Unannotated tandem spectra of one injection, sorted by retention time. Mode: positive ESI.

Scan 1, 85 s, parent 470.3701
69.070	3
96.081	19
113.108	4
114.091	100
115.095	4
131.118	24
209.165	46
210.148	3
226.191	19
227.175	98
228.159	13
228.177	7
244.202	50
322.248	45
323.249	3
339.276	21
340.259	52
341.263	3
353.692	3
357.285	66
358.288	5
435.330	10
436.341	3
441.798	3
452.359	22
453.342	34
454.347	4
470.370	63

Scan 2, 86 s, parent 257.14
61.011	6
63.928	18
72.937	2
89.940	5
90.948	6
101.950	3
105.070	7
133.065	24
134.956	100
135.956	3
137.059	34
150.951	89
151.952	3
152.966	47
163.075	2
165.091	10
168.961	22
178.946	55
196.956	39
197.974	6
234.952	2

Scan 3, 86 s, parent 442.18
84.018	4
95.011	6
110.093	3
112.013	4
113.021	17
165.191	3
185.042	19
201.037	15
203.053	10
204.075	30
205.080	5
259.079	16
279.120	20
442.176	100

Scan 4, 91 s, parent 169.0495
61.011	10
65.039	8
72.938	3
79.022	8
81.034	4
90.948	5
93.034	17
109.029	33
110.037	2
111.044	35
114.092	6
116.909	4
125.060	13
126.031	19
134.920	18
141.054	100
142.058	6
150.951	5
151.039	5
152.930	7
154.026	3
155.033	4
159.006	3
169.049	40

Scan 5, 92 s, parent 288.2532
62.061	27
64.075	5
69.070	9
84.081	8
85.065	3
102.091	45
123.117	3
128.107	4
146.117	1
148.133	5
184.169	37
185.173	4
188.164	21
202.180	33
203.183	2
288.253	100

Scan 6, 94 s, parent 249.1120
128.062	7
129.070	21
131.085	32
143.085	10
144.057	7
147.080	12
157.065	17
159.080	86
160.084	7
161.096	25
169.076	7
170.072	7
170.914	4
171.080	21
173.059	4
187.075	54
188.080	8
188.924	17
189.091	30
199.075	12
204.078	30
205.084	9
206.092	4
216.078	13
218.095	5
221.117	10
231.101	22
249.112	100

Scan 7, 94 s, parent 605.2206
65.077	11
72.985	2
109.022	2
137.116	2
177.054	2
185.043	4
397.125	3
409.125	3
411.141	11
427.135	29
428.142	10
442.160	14
443.167	82
444.171	12
585.208	2
590.194	2
605.220	100

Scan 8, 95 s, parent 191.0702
61.011	3
79.055	4
91.055	5
95.050	2
103.054	12
105.070	2
119.086	8
131.049	31
132.058	4
135.080	6
150.951	2
158.036	3
159.044	100
160.047	9
163.075	9
191.070	82

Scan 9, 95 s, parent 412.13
107.049	3
147.042	6
159.044	18
177.054	10
185.042	15
191.071	3
199.036	7
203.052	55
204.056	4
205.029	3
217.047	100
218.050	20
231.062	25
232.067	4
241.028	3
249.073	40
250.077	10
251.049	9
261.033	4
269.060	7
279.043	6
287.048	8
293.060	8
311.071	4
319.075	8
369.116	11
379.099	4
412.127	67

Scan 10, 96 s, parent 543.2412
333.081	2
411.199	6
517.538	2
543.241	100

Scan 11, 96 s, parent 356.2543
64.023	4
85.065	12
96.081	7
113.060	9
113.108	3
114.091	100
115.095	4
131.118	10
190.122	6
207.149	3
208.133	18
226.190	3
227.175	13
244.202	5

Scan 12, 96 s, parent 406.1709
74.943	23
134.070	26
135.140	25
149.059	93
159.043	23
177.055	35
180.126	22
210.022	31
218.247	25
318.368	26
349.182	100
390.339	25

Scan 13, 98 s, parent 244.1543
85.065	70
86.069	3
113.060	48
114.063	3
114.091	100
115.095	5
132.102	18
185.006	2

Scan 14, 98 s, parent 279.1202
57.070	4
61.011	21
62.019	5
64.996	4
71.086	6
75.917	4
121.065	5
144.819	4
149.023	100
219.056	8
279.120	39

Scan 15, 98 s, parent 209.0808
79.055	15
81.070	5
87.044	14
91.055	9
93.070	43
103.054	16
105.070	76
106.073	6
119.049	6
121.065	65
123.081	5
125.096	6
131.049	22
132.057	14
133.065	15
135.080	21
149.060	100
149.096	5
150.063	7
151.075	6
163.075	49
164.079	4
177.054	25
185.928	7
185.963	5
191.070	19
203.938	20
209.081	11

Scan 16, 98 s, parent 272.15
58.044	20
61.011	35
62.019	29
79.022	100
114.092	100
141.002	21
151.959	39
158.897	22
193.953	49
195.949	23

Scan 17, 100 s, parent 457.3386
96.081	12
113.107	3
114.091	100
115.095	5
131.118	13
195.150	3
209.164	8
226.192	5
227.175	38
228.159	18
228.178	2
244.202	16
327.227	9
339.275	4
340.259	14
357.286	11
439.326	17
440.312	6

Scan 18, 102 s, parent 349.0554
63.938	5
68.997	5
121.028	64
122.032	3
134.036	4
137.060	9
145.027	3
161.059	86
162.063	6
174.031	6
177.054	7
189.054	62
190.057	6
201.018	6
202.026	9
205.049	100
206.052	9
217.049	8
219.065	23
230.020	7
233.044	18
245.044	50
246.047	5
247.023	6
247.058	3
279.049	3
289.034	80
290.037	8

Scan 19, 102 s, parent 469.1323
79.066	4
92.918	5
117.870	5
123.044	5
155.070	10
175.036	9
183.066	10
206.793	4
307.038	6
317.084	100
318.089	7
337.088	12
351.030	7
352.249	6
418.877	5
469.131	90

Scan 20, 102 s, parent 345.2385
55.055	2
69.070	3
96.081	8
101.060	3
114.091	100
115.075	3
115.095	6
132.102	17
137.059	4
214.143	3
227.175	7
228.159	60
229.163	5
245.185	12
327.227	19
328.231	3

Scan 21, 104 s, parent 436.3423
65.943	21
114.091	46
149.023	100
152.107	24
155.110	10
165.055	20
176.106	13
194.117	48
227.174	14
337.416	11
357.783	9
378.216	12

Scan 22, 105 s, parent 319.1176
115.961	2
121.028	2
137.059	4
139.039	3
149.059	52
150.063	3
151.039	95
151.075	2
152.043	3
177.054	100
178.058	9
181.065	7
209.060	2
213.090	9
241.086	9
273.112	7

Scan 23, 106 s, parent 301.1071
62.019	18
137.059	10
149.059	49
151.039	29
161.943	2
177.054	100
178.057	7
181.065	3
209.059	3
213.091	3
223.944	2
241.086	6
269.081	3
283.096	2
301.107	6

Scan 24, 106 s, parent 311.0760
121.028	100
122.032	4
127.003	2
137.059	3
141.018	5
147.044	2
152.107	4
162.092	3
163.039	18
177.054	3
180.101	8
233.044	12
235.059	4
239.980	2

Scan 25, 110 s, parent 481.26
52.943	1
137.060	1
153.018	13
181.050	1
481.261	100

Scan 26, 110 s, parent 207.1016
91.055	4
105.070	4
119.050	2
121.065	4
129.070	2
149.024	2
161.060	100
161.096	28
162.063	8
174.055	2
174.984	2
184.969	18
189.091	23
190.095	2

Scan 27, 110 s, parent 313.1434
57.034	2
57.070	4
91.055	12
95.049	3
95.086	2
98.975	3
109.101	2
114.091	3
119.049	17
121.064	2
129.070	9
137.060	49
151.039	16
151.075	100
152.078	4
157.065	16
161.059	2
163.075	2
174.067	8
175.075	3
189.091	59
190.095	2
218.869	4
221.095	14
225.885	3
249.090	9
253.123	17
281.115	4

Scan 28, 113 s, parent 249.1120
114.091	4
128.062	4
129.070	20
131.086	34
133.064	8
143.085	5
144.057	4
145.065	9
147.043	4
157.065	11
159.080	72
160.084	5
161.096	23
169.077	4
170.073	4
170.914	4
171.081	18
187.075	43
188.079	4
188.925	9
189.091	31
199.075	12
204.078	36
216.078	15
221.117	9
226.954	4
231.102	26
249.112	100

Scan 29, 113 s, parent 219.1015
121.065	3
129.070	11
131.049	9
131.085	30
134.956	14
141.070	16
150.951	9
152.966	5
157.011	7
157.065	13
158.072	6
159.006	5
159.080	31
161.096	6
169.064	16
170.071	5
174.067	43
175.076	12
186.067	14
187.075	2
189.091	100
190.094	9
191.107	3
192.962	17
201.091	44
202.094	2
203.143	2
219.101	43

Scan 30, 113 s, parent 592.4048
52.046	1
81.070	1
121.019	1
161.036	1
161.930	1
592.404	100

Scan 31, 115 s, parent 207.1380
67.055	3
69.034	4
81.070	8
85.029	100
95.086	4
105.070	4
107.085	8
109.065	4
109.101	23
119.086	9
121.101	11
123.044	3
123.081	5
123.117	91
124.120	7
125.060	10
145.101	5
147.080	7
147.117	15
149.096	22
151.075	5
161.132	3
165.127	3
174.985	3
184.969	11
189.127	15
207.138	36

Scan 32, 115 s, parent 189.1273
69.034	5
79.022	5
105.070	7
119.086	12
129.070	4
131.085	6
133.101	6
137.011	2
143.085	6
144.947	7
145.101	20
146.105	2
147.080	7
147.117	27
156.093	31
157.097	2
159.117	13
161.059	2
161.095	5
161.132	4
171.117	78
172.120	8
174.068	7
174.103	10
189.127	100

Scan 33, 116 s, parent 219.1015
61.011	3
64.025	22
129.069	14
131.085	26
134.956	16
141.069	19
145.101	3
150.951	16
152.967	7
157.011	7
157.065	21
158.072	7
159.007	8
159.080	31
161.095	3
169.063	11
170.072	7
174.067	42
175.074	12
186.067	12
189.090	100
190.094	9
191.106	8
192.962	18
201.091	42
201.163	2
202.095	3
219.101	42

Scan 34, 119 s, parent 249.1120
128.062	5
129.070	19
131.085	31
141.069	5
143.085	8
144.057	7
145.065	8
157.065	17
159.080	67
160.084	7
161.096	24
170.072	8
171.080	17
173.059	7
175.075	5
187.075	51
188.079	6
189.091	27
198.068	5
199.075	9
203.070	5
204.078	35
205.084	6
216.078	11
218.093	5
221.117	7
231.101	22
249.112	100

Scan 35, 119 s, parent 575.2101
103.040	2
145.933	1
397.125	18
398.129	2
443.169	8
470.021	1
560.187	7
575.210	100

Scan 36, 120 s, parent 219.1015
61.011	3
107.049	3
121.065	20
129.070	14
131.085	34
134.956	13
141.070	16
144.057	4
150.951	12
152.966	4
157.011	4
157.065	22
158.072	4
159.007	7
159.080	36
161.096	7
169.064	14
174.067	47
175.074	10
186.068	13
187.075	8
189.091	100
190.095	7
191.107	7
192.962	19
201.091	39
202.094	3
219.101	43

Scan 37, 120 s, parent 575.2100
92.921	3
103.039	5
298.190	3
397.125	20
443.165	4
444.371	3
457.499	4
505.817	4
560.184	6
561.183	4
575.211	100

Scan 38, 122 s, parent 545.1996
59.958	3
225.082	3
249.797	3
253.888	3
354.053	6
383.146	4
413.156	4
545.195	100

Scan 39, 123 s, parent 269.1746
59.050	19
63.959	20
69.034	20
83.050	13
107.086	16
109.065	30
109.101	49
121.101	38
123.080	20
133.101	13
135.080	14
135.117	12
137.096	100
145.101	23
149.096	29
151.111	22
163.112	54
173.096	14
173.132	17
179.106	16
187.148	23
189.127	16
191.143	38
193.122	15
205.158	33
215.143	34
233.153	93
234.156	12

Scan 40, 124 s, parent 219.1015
63.884	4
63.888	22
91.055	2
129.069	10
131.085	24
134.956	14
141.070	9
150.951	16
152.967	6
157.011	3
157.064	16
158.072	3
159.006	2
159.080	23
168.961	3
169.064	9
170.072	7
174.067	37
175.075	24
178.945	6
186.067	7
189.091	75
190.094	6
191.106	6
192.962	19
201.091	33
202.095	4
219.101	100

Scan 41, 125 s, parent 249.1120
128.062	5
129.070	22
131.085	35
133.101	4
143.085	10
144.057	5
145.065	9
153.070	4
157.065	15
159.080	76
160.084	5
161.096	19
171.080	20
173.059	5
187.075	54
188.081	5
188.925	8
189.091	28
198.067	5
199.075	9
203.070	4
204.078	33
216.077	14
221.081	4
221.116	8
231.101	18
234.088	4
249.111	100

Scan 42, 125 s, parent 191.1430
61.011	17
62.019	4
69.034	15
79.055	7
81.070	14
83.050	4
95.086	11
105.070	8
105.963	4
107.049	7
107.086	36
109.101	12
121.101	23
131.085	19
133.101	100
134.104	7
135.080	11
135.117	12
137.096	15
145.101	8
147.117	7
149.132	22
150.951	22
158.109	7
163.148	4
168.961	4
173.132	29
191.143	47

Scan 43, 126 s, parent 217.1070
55.055	9
83.050	18
83.086	3
85.065	4
87.044	4
89.024	5
89.060	9
101.060	14
111.044	60
112.047	3
127.075	8
129.055	11
155.070	100
156.073	7
157.011	7
173.081	43
174.084	3
199.096	3
217.107	23

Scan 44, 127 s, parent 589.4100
63.723	2
63.726	2
589.412	100

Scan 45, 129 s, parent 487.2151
73.029	1
73.101	1
96.080	1
114.092	8
145.985	1
187.955	1
228.159	1
335.095	29
336.097	1
355.171	12
356.174	1
407.290	1
487.215	100

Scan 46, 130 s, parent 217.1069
55.055	8
61.011	5
67.055	3
83.050	18
83.086	3
85.065	5
87.044	6
89.024	4
89.060	8
101.060	12
111.044	57
112.047	4
127.075	7
129.054	12
155.070	100
156.073	6
157.011	31
173.081	37
217.106	22

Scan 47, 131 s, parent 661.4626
79.085	2
82.924	1
181.959	2
219.274	2
294.194	2
308.347	2
412.337	2
661.461	100

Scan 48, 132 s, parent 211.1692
55.055	6
67.055	7
69.034	8
69.070	16
81.070	15
83.050	12
83.086	10
93.070	8
95.086	33
99.081	5
105.070	5
107.086	18
109.065	15
109.101	100
110.105	7
119.086	21
121.101	11
123.081	14
123.117	10
133.101	18
135.117	79
136.120	5
137.096	20
149.132	7
151.112	9
151.148	14
175.148	18
193.159	12

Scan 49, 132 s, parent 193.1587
55.055	11
67.055	6
69.034	14
69.070	17
81.070	18
83.050	21
83.086	14
93.070	12
95.086	47
105.070	11
107.086	30
109.065	12
109.101	72
111.080	10
119.086	49
121.101	28
123.080	29
123.117	9
133.101	36
135.117	100
136.120	8
137.096	29
138.104	6
149.132	20
151.112	11
151.148	11
175.148	43
193.158	88

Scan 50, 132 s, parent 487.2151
114.091	1
179.854	1
275.074	1
332.880	1
335.094	24
336.100	1
355.172	5
487.215	100

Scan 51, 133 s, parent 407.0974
114.091	21
115.095	2
135.044	100
136.047	7
225.003	4
229.034	6
258.052	6
273.075	4
286.046	4
287.055	7
301.071	8
304.057	11
314.042	22
315.046	4
332.052	68
333.056	12
346.068	6
361.091	5

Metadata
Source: Euphorbiaceae
Acquired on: Q-Exactive Plus
Preparation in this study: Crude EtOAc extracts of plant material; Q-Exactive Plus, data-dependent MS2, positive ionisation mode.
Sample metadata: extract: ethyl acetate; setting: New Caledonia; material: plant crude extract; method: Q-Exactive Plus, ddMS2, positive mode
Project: New Caledonian Euphorbiaceae part1
MassIVE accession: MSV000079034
